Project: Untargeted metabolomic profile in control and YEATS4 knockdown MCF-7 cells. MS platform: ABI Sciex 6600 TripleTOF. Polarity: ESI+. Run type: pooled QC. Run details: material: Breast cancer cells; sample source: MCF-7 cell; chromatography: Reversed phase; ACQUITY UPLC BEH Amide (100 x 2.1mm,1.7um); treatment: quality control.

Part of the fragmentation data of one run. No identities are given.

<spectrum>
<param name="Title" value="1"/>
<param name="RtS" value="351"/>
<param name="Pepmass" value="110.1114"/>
<mz>41.0361 42.0424 44.0580 45.0646 46.0378 49.0600 72.0534 73.0602 74.0667 93.0826</mz>
<intensity>40 106 42 163 171 999 61 179 92 129</intensity>
</spectrum>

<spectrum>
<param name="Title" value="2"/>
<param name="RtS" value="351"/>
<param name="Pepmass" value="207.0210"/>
<mz>41.0379 42.0415 43.9778 45.0307 46.0378 49.0590 50.9662 54.9802 72.0546 73.0614 74.0667 92.0995 93.0812 106.0732 116.0228 125.0285 148.1144 148.9279 151.0795 152.1888 153.1786 156.0603 156.1814 156.9710 160.0550 160.2097 160.8526 160.9987 162.0275 162.1384 163.0434 166.1373 166.9190 167.0661 171.9089 189.0530</mz>
<intensity>180 154 154 360 180 999 180 180 360 540 540 360 900 180 180 180 360 154 154 154 154 154 154 154 154 154 154 154 154 154 154 154 154 154 180 180</intensity>
</spectrum>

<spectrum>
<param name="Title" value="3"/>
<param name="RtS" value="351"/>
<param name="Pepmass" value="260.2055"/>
<mz>67.0174 70.0679 76.0206 81.0503 84.0844 86.0702 97.9902 98.9791 101.1072 102.0960 109.0773 112.0757 113.9867 124.0092 129.1029 130.0901 136.8338 147.1138 159.0414 160.0106 160.1457 163.8807 166.1627 167.8954 168.0284 172.0785 176.9201 178.8639 178.9823 179.9764 187.8877 188.9062 189.9449 190.9709 217.1585 232.2614</mz>
<intensity>45 91 45 45 999 45 45 471 45 45 45 45 45 91 91 45 45 45 39 39 39 39 39 39 45 39 39 39 39 39 39 39 39 39 45 45</intensity>
</spectrum>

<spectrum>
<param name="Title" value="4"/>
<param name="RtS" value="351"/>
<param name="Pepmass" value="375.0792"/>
<mz>70.0691 72.0820 80.0702 84.0831 86.1002 98.9721 110.1115 120.0674 125.9653 130.0836 144.0616 147.1138 149.1201 168.9642 169.1067 169.9778 170.9852 173.0459 175.1319 186.1196 189.0125 191.0447 192.0698 201.1297 207.0220 214.8616 226.0431 227.1199 228.0442 228.9513 234.1393 244.1446 245.1315 246.1955 262.1599 271.1950</mz>
<intensity>42 42 21 42 21 21 21 42 21 21 21 21 21 21 21 21 21 21 42 21 42 171 21 21 999 21 21 21 21 21 21 21 42 21 42 42</intensity>
</spectrum>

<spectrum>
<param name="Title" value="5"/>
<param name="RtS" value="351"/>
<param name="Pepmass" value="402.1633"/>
<mz>70.0656 72.0749 86.0989 110.0806 127.0211 128.0321 168.0739 175.1319 176.9350 191.0525 199.0820 200.1343 207.0240 213.0260 226.0790 245.1293 264.7238 273.0404 273.9701 274.1888 275.3349 277.1358 278.2787 279.2454 285.1047 287.2611 289.1268 290.3348 298.0046 314.9122 315.3238 316.0804 316.9530 317.2158 331.1371 384.1634</mz>
<intensity>193 193 387 193 193 387 193 193 193 193 387 193 999 387 387 193 193 166 166 166 166 166 166 166 387 166 166 166 387 193 166 166 166 166 580 193</intensity>
</spectrum>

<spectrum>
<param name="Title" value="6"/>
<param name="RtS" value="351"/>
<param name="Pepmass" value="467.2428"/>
<mz>112.0906 115.0876 130.0500 137.0032 140.0783 162.9950 182.0828 256.1015 280.1033 286.1427 304.1643 304.3040 305.1848 311.1576 312.1823 316.3929 320.9135 321.1275 327.0858 335.8285 345.8327 349.8798 352.7668 352.9147 353.0810 353.9530 354.4053 356.1642 358.0498 360.0684 361.0451 402.1581 404.2238 440.6509 449.2269 467.2373</mz>
<intensity>215 108 108 108 108 108 215 108 108 108 323 92 92 108 108 108 108 108 108 92 92 92 92 92 92 92 92 92 92 108 108 215 108 108 215 999</intensity>
</spectrum>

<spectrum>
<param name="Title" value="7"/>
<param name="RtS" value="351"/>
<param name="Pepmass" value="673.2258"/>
<mz>148.0169 178.0716 182.0354 191.0505 202.8934 218.1662 232.2571 287.0896 337.1096 343.3309 357.7095 359.1010 374.0310 381.0625 383.0898 411.8631 449.2210 467.2373 479.2552 486.1872 491.1330 505.0177 505.1630 509.1382 510.1185 522.0814 527.1544 527.7806 528.1454 530.5641 568.1627 591.6452 615.9171 630.0602 646.9672 673.2304</mz>
<intensity>38 38 38 77 38 38 38 38 38 38 38 115 38 38 38 38 38 38 38 38 77 38 408 243 38 38 873 38 38 38 38 38 38 38 38 999</intensity>
</spectrum>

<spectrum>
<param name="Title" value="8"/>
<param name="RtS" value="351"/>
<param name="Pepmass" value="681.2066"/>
<mz>50.0145 115.9335 128.0146 144.0143 162.8981 177.0248 184.0776 191.0486 233.2284 274.9316 337.1148 338.3494 345.0831 359.1010 367.0865 381.0872 384.7200 415.0894 459.3905 460.3488 497.5511 505.1852 506.1711 509.1318 510.0486 513.1479 513.8167 521.1313 527.1512 528.1454 529.1083 531.0271 535.1285 543.1461 549.1465 673.2341</mz>
<intensity>36 36 36 36 36 36 36 71 36 36 36 36 350 142 36 71 36 36 36 36 36 71 36 36 36 999 36 107 487 36 36 36 211 107 71 178</intensity>
</spectrum>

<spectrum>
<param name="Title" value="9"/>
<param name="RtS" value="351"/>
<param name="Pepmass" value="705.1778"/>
<mz>103.8959 184.0814 191.0408 207.0118 240.0533 342.7401 345.0883 353.0916 359.1036 376.3585 378.0535 381.0955 391.0528 402.8235 447.4088 513.1415 519.5540 521.1377 521.2596 522.1038 523.0740 525.1042 526.9124 527.1512 528.1745 529.1504 535.1610 537.1232 541.1140 543.1199 545.1064 547.1099 559.1009 563.7595 600.7111 705.1866</mz>
<intensity>90 179 179 179 90 90 179 90 90 90 90 90 90 90 90 604 90 935 179 90 90 90 90 179 179 90 90 754 179 90 90 90 999 90 90 698</intensity>
</spectrum>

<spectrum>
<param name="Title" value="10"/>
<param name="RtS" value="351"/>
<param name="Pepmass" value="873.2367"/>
<mz>40.0563 75.9226 139.0323 178.8488 186.0314 240.7986 247.0606 252.1875 375.0591 501.2759 505.1725 521.1441 527.1705 530.1595 537.1460 558.2073 559.1208 564.2501 592.0179 689.1971 690.1788 691.3571 695.2314 697.2116 705.1866 705.3658 705.5189 714.1832 723.6110 727.1728 759.5372 773.7087 799.9069 800.1613 813.2057 873.2269</mz>
<intensity>137 137 137 137 137 137 137 137 137 137 137 273 410 137 137 137 273 137 137 927 137 137 137 137 797 137 137 137 137 983 137 137 137 137 137 999</intensity>
</spectrum>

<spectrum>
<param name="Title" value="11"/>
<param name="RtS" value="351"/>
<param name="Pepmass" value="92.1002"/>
<mz>40.0313 41.0370 41.9213 42.0424 44.0580 45.0665 46.0702 46.9943 48.0494 48.9527 49.0610 50.0771 50.9491 54.0453 55.0688 55.9914 61.0628 62.0153 64.9749 67.9942 71.9186 72.0594 73.0589 74.0654 75.0252 76.8968 77.8784 79.0573 92.1021</mz>
<intensity>94 699 27 631 387 999 359 27 31 27 31 27 27 62 27 27 31 27 27 31 27 94 498 94 27 27 27 27 125</intensity>
</spectrum>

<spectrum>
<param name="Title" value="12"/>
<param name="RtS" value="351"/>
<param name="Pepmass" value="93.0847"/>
<mz>41.0361 42.0415 43.0462 44.9986 46.0378 49.0610 93.0839</mz>
<intensity>51 85 68 109 120 999 51</intensity>
</spectrum>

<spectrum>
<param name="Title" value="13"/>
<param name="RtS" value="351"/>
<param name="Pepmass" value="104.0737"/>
<mz>41.0397 43.0185 44.0505 45.0344 58.0662 59.0740 60.0828 68.0521 69.0353 87.0456</mz>
<intensity>373 585 26 999 157 21 141 55 440 126</intensity>
</spectrum>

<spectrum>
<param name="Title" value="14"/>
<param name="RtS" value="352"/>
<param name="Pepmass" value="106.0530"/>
<mz>42.0351 43.0185 60.0457 70.0303</mz>
<intensity>999 98 940 22</intensity>
</spectrum>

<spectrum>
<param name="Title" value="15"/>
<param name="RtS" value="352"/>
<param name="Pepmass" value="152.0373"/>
<mz>45.9053 56.0514 57.0352 59.9739 66.0361 67.0312 70.0479 77.0349 79.0548 84.0457 85.0316 106.0717 107.0800 132.1046 134.0582</mz>
<intensity>22 273 43 22 22 22 22 22 43 999 22 43 43 22 22</intensity>
</spectrum>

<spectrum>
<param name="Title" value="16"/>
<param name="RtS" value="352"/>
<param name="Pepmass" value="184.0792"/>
<mz>42.0351 43.9051 44.0226 45.0354 58.0705 60.0806 71.0749 71.9425 80.9744 83.0015 86.0989 86.8766 98.9846 101.0168 104.1109 111.0085 120.0104 121.0426 125.0034 129.1061 133.0367 134.1005 137.0920 138.0002 138.1323 139.0223 143.0798 146.9434 147.1666 148.1263 148.8662 149.0394 150.1223 150.8688 164.2065 166.0702</mz>
<intensity>29 29 29 100 33 167 134 33 67 134 799 33 413 33 134 134 33 33 999 29 29 29 29 29 33 29 29 29 29 29 29 33 29 29 33 67</intensity>
</spectrum>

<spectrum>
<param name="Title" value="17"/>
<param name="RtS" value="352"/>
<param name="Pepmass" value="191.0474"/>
<mz>40.9138 59.0480 60.0817 62.0452 62.9819 71.0678 77.0842 77.9702 79.0561 84.0457 86.0963 96.9192 98.9888 122.0963 124.8714 125.0034 126.0568 127.0892 128.0702 130.0275 133.1080 145.0365 146.0045 147.1189 147.9400 148.1246 149.1492 150.8998 151.1365 153.0082 153.8420 156.0708 163.9418 165.7933 173.0366 174.0715</mz>
<intensity>131 153 153 153 999 153 131 131 131 970 153 153 305 131 153 610 131 131 153 305 131 153 131 131 131 153 131 131 131 131 131 131 131 131 153 153</intensity>
</spectrum>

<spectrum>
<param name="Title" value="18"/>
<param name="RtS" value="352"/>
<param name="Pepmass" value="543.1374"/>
<mz>84.9021 113.0867 130.0628 147.0831 150.1274 169.1378 191.0485 207.0219 208.9798 222.9875 226.1212 330.0918 341.1729 342.3420 342.9195 345.0934 347.0699 353.0836 359.1035 375.0807 376.0803 385.0673 385.3707 388.0847 388.7023 389.8419 393.4631 394.7437 394.9001 395.0956 396.3341 397.0703 495.4872 525.1330 528.1485 543.1361</mz>
<intensity>26 26 26 26 26 26 252 999 26 26 26 26 22 22 22 22 22 26 384 828 26 22 22 22 22 22 22 22 22 22 26 105 26 26 26 187</intensity>
</spectrum>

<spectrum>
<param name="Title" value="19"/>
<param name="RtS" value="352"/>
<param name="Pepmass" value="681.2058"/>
<mz>177.0322 191.0505 207.0259 345.0804 359.1035 367.0621 375.0835 381.0926 499.1133 513.1414 527.1606 535.1316 543.1426 549.1332 673.2411 674.2114 681.2030</mz>
<intensity>39 96 58 202 154 39 58 58 39 999 252 184 39 58 39 39 317</intensity>
</spectrum>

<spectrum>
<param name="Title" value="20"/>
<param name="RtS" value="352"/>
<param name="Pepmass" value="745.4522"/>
<mz>745.4503</mz>
<intensity>999</intensity>
</spectrum>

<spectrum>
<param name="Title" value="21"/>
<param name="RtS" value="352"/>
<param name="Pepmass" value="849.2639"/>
<mz>527.1671 745.4541 849.2729</mz>
<intensity>21 999 23</intensity>
</spectrum>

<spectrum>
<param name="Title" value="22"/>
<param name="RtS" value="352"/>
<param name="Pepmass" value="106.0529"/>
<mz>42.0360 43.0194 60.0468 70.0350</mz>
<intensity>923 91 999 21</intensity>
</spectrum>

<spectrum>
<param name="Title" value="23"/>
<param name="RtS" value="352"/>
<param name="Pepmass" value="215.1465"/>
<mz>42.0388 43.9527 45.0571 58.0672 59.0750 60.0447 68.0521 69.0680 70.0691 71.0477 72.0820 83.0860 85.0822 94.9727 98.0626 98.9860 100.0782 112.0771 114.0587 118.0952 128.0782 139.0422 139.9768 142.1651 146.8156 147.1956 147.9075 156.0708 164.9619 169.1231 171.0347 173.0218 177.8503 180.0725 183.8793 215.1460</mz>
<intensity>43 36 43 213 85 877 43 43 353 43 43 43 43 43 307 43 128 213 85 43 170 36 36 36 36 36 36 128 36 36 36 36 36 36 36 999</intensity>
</spectrum>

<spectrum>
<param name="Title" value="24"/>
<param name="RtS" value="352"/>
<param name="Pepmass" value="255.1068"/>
<mz>57.0352 78.0335 80.0513 85.0316 106.0340 123.0594 133.0545 215.1521</mz>
<intensity>25 42 33 25 73 999 25 25</intensity>
</spectrum>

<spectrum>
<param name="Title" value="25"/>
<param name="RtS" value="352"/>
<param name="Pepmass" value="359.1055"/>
<mz>191.0485</mz>
<intensity>999</intensity>
</spectrum>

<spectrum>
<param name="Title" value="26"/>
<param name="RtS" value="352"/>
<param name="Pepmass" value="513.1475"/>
<mz>173.0347 177.0322 191.0466 337.1018 345.0908 353.1047 359.1089 367.0675 381.0816 431.0888</mz>
<intensity>28 368 999 28 699 28 448 186 56 28</intensity>
</spectrum>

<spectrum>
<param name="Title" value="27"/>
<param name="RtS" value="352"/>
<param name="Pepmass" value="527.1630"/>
<mz>191.0466 345.0830 359.1062 381.0898 527.1671</mz>
<intensity>778 25 999 127 233</intensity>
</spectrum>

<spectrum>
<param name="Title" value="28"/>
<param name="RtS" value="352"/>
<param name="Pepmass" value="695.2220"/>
<mz>191.0485 359.0982 381.0926 527.1606 549.1530 695.2201</mz>
<intensity>52 193 40 999 102 200</intensity>
</spectrum>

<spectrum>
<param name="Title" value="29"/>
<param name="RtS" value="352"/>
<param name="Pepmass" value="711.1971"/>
<mz>71.8757 123.0407 147.1240 191.0524 207.0300 269.0768 313.8157 333.3169 345.0960 359.1089 373.9439 375.0807 381.1008 381.7980 391.0610 397.0703 402.7726 408.3112 513.1478 514.1351 521.1568 525.5292 527.1639 528.1614 532.0767 543.1361 549.1497 559.1107 562.6920 565.1249 571.0773 579.0916 606.0825 636.0464 695.2164 711.1928</mz>
<intensity>20 20 20 40 60 20 20 20 40 163 20 311 60 20 20 40 20 20 20 20 20 40 999 40 20 889 80 20 20 122 20 20 20 20 160 226</intensity>
</spectrum>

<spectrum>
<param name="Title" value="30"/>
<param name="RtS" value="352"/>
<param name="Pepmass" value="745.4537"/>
<mz>745.4541</mz>
<intensity>999</intensity>
</spectrum>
